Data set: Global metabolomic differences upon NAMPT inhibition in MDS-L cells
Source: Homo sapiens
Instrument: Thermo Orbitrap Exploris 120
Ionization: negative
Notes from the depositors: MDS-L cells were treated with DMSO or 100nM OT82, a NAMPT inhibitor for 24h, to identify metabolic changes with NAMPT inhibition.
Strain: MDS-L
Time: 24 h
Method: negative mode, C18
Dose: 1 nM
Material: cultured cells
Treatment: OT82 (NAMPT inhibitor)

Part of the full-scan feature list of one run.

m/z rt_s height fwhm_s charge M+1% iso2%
582.980 51 3.2e5 5 - - -
676.964 51 2.8e5 5 2 43 -
784.974 51 2.8e5 4 - - -
768.020 51 2.8e5 4 - - -
686.017 51 2.6e5 4 - - -
832.984 51 2.5e5 5 - - -
732.016 51 2.4e5 6 - - -
735.006 51 2.2e5 3 - - -
794.966 51 2.2e5 6 - - -
825.976 51 2.1e5 5 - - -
770.948 51 1.9e5 5 - - -
616.974 51 1.7e5 4 - - -
776.007 51 1.7e5 4 - - -
904.964 51 1.7e5 4 - - -
575.495 51 1.5e5 3 - - -
934.954 51 1.4e5 4 - - -
889.994 51 1.1e5 4 - - -
591.971 51 1.1e5 4 - - -
694.005 51 1.0e5 2 - - -
142.996 51 1.0e5 5 - - -
87.009 51 9.9e4 3 - - -
696.961 51 9.6e4 2 - - -
818.968 51 9.2e4 2 - - -
596.954 51 9.0e4 2 - - -
389.988 51 8.2e4 2 - - -
639.957 51 8.1e4 1 - - -
347.020 51 7.9e4 2 - - -
698.978 51 2.3e5 3 - - -
860.937 51 2.0e5 5 - - -
874.966 51 2.0e5 2 - - -
706.967 51 9.8e4 2 - - -
785.953 51 8.1e4 2 - - -
626.944 51 7.3e4 2 - - -
669.957 51 2.1e5 4 - - -
464.959 51 1.7e5 6 - - -
113.993 51 1.4e5 3 - - -
628.954 51 1.3e5 4 - - -
650.968 51 1.1e5 3 - - -
837.979 51 9.0e4 2 - - -
496.010 51 7.6e4 2 - - -
